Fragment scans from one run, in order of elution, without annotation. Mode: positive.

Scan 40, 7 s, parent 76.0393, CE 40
[76.0391, 100];[67.2168, 23]
[60.4984, 26];[58.6513, 29]
[58.0653, 40];[55.1153, 23]

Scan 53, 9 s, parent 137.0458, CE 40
[137.0459, 100];[83.9819, 5]

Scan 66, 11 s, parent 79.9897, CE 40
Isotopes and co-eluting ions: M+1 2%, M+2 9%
[77.2705, 100];[73.3632, 88]
[69.5706, 99];[63.3240, 84]

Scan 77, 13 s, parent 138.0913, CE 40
[138.0915, 100];[121.0652, 16]

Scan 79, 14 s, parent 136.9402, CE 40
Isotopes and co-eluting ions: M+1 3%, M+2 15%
[112.0637, 100]

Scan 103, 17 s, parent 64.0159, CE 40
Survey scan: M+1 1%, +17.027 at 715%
[64.0183, 100]

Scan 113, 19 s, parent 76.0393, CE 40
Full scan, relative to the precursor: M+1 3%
[76.0393, 100];[58.0652, 51]
[54.5331, 30]

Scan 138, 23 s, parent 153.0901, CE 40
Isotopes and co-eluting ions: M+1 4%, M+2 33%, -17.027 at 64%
[59.0607, 100]

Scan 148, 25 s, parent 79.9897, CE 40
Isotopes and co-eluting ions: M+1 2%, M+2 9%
[70.9459, 100];[63.2692, 93]

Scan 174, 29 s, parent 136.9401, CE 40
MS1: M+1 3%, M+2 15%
[78.8911, 100]

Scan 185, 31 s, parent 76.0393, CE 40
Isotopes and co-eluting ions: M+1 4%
[76.0393, 100];[73.2019, 48]
[70.7231, 39];[63.8376, 42]
[59.5006, 43];[58.0654, 55]

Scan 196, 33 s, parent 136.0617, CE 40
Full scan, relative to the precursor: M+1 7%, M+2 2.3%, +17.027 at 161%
[136.0616, 100];[119.0352, 2]

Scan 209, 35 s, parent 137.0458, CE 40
[137.0458, 100];[106.0079, 6]
[75.0974, 5]

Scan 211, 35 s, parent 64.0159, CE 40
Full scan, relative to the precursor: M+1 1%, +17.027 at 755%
[64.0184, 100];[51.6876, 58]

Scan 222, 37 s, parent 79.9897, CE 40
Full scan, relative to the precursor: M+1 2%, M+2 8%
[55.8201, 100]

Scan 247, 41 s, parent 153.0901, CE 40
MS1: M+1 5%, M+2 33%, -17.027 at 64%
[59.0606, 100]

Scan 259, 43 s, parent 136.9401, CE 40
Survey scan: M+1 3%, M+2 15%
[75.9635, 93];[70.1016, 100]

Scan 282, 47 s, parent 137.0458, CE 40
[137.0458, 100];[52.0647, 6]

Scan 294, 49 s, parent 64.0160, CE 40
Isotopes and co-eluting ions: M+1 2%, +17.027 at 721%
[64.0182, 100];[59.5305, 53]

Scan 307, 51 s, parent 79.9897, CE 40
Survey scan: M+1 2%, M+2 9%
[75.2780, 90];[69.2845, 88]
[68.1489, 100]

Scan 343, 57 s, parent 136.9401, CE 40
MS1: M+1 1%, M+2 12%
[74.4193, 90];[67.3247, 100]

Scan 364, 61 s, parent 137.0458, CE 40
[137.0457, 100];[52.9708, 6]

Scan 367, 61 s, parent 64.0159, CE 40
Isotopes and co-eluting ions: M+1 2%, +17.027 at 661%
[58.2855, 100];[55.7599, 96]

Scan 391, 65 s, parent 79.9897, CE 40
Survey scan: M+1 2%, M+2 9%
[72.5743, 100];[61.5728, 94]
[56.8333, 94];[55.6244, 93]
[54.2938, 86];[50.0980, 80]

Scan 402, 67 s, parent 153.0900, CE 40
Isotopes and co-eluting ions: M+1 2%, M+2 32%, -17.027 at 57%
[59.0606, 100]

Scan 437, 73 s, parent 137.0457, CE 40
[137.0458, 100];[135.0659, 6]
[86.0527, 8]

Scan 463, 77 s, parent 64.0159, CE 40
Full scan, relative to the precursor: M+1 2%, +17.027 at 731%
[62.3579, 100];[57.8140, 96]

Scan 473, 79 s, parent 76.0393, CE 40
[76.0394, 100];[60.1593, 44]
[58.1566, 45]

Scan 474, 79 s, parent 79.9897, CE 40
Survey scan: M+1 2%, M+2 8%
[50.9253, 88];[50.4190, 100]

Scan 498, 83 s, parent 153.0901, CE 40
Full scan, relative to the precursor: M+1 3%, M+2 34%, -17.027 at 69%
[59.0606, 100]

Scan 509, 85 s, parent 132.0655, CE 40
[86.0964, 100];[69.0700, 4]

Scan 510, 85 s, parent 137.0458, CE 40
[137.0459, 100];[69.0059, 7]

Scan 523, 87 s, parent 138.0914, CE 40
[138.0917, 100];[121.0646, 18]
[121.0391, 14]

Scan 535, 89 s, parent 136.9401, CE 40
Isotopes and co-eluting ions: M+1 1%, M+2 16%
[127.9355, 100];[58.9578, 83]
[58.0112, 93]

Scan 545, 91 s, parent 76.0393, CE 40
[76.0393, 100];[71.3461, 36]
[58.0653, 65]

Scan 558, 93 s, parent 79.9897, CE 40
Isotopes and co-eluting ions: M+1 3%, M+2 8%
[73.4431, 100];[60.5041, 87]

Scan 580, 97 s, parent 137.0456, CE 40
[137.0459, 100];[86.9138, 12]

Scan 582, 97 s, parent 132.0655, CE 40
[86.0964, 100];[69.0700, 3]

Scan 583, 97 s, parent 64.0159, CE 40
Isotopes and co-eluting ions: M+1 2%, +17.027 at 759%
[64.0183, 100];[59.6577, 39]
[54.1705, 34]

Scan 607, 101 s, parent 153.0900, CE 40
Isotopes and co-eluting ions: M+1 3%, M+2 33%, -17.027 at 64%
[59.0606, 100]

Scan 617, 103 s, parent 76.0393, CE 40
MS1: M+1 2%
[76.0393, 100];[66.8093, 41]
[60.2785, 48];[58.0652, 48]
[51.9778, 40]

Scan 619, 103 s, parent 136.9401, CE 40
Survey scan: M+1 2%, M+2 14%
[114.0524, 100]

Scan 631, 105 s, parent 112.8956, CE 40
[112.8956, 100];[100.9200, 5]

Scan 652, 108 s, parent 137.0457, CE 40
[137.0458, 100];[55.9681, 8]

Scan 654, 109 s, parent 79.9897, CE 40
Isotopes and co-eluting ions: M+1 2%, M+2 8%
[70.9228, 97];[70.1435, 91]
[65.0764, 100];[53.0248, 88]

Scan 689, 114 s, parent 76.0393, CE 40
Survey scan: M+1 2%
[76.0393, 100];[73.1813, 37]
[66.5755, 28];[64.7754, 30]
[58.0654, 33];[55.1984, 27]
[54.8775, 29];[53.6275, 27]

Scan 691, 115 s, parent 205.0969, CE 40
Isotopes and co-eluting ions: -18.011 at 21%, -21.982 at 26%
[146.0599, 100];[130.6797, 30]
[98.4195, 28];[82.8155, 28]
[80.5664, 24];[64.1070, 25]

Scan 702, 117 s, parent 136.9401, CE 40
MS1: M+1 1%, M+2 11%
[119.0340, 100];[97.9312, 90]

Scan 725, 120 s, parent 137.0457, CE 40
[137.0459, 100];[129.3637, 9]
[119.8028, 9];[114.3845, 7]
[58.1995, 7];[55.6551, 7]
[51.1993, 6]

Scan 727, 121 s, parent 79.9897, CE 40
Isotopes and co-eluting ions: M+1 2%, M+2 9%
[78.2965, 100];[75.7715, 92]
[68.5968, 92];[63.6994, 80]
[57.2965, 87];[54.0140, 86]
[52.1134, 94]

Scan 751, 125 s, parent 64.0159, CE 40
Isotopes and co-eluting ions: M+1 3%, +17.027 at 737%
[64.0184, 100];[58.0829, 44]

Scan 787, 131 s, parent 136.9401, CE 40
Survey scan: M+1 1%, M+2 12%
[115.9839, 100];[58.9009, 95]

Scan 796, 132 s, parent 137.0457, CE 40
[137.0458, 100];[123.8996, 7]
[109.0160, 8]

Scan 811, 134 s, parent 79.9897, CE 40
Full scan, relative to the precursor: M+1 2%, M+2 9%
[67.4608, 100];[67.1302, 85]
[62.4121, 91];[50.3665, 92]

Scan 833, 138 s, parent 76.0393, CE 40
[76.0393, 100];[73.7728, 39]
[60.9903, 35];[58.0654, 46]
[55.2573, 40];[52.1876, 34]

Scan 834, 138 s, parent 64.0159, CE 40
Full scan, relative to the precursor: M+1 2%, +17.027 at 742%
[64.0183, 100];[60.2122, 55]
[57.1347, 50]

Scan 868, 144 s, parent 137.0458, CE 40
[137.0457, 100];[74.9711, 8]

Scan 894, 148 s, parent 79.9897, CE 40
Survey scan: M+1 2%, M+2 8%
[73.5575, 100];[59.8102, 98]
[51.3665, 87]

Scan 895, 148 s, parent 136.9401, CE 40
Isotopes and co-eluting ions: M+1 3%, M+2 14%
[51.9699, 91];[50.9536, 100]

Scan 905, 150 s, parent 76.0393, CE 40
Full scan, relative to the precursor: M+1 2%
[76.0393, 100];[69.8245, 35]
[58.0654, 54];[54.5152, 30]

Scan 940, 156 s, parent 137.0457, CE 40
[137.0458, 100];[69.0695, 8]

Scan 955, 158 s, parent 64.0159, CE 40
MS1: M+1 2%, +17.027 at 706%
[64.0183, 100];[55.3415, 43]
[50.8937, 43]

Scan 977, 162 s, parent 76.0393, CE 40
[76.0392, 100];[68.3683, 31]
[58.0654, 43]

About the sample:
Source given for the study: Homo sapiens
Instrument: Thermo Q Exactive Plus Orbitrap
Sample: chromatography: HILIC; Water''s Xbridge amide (100 x 3mm, 3.5 um); material: Brain
Dataset: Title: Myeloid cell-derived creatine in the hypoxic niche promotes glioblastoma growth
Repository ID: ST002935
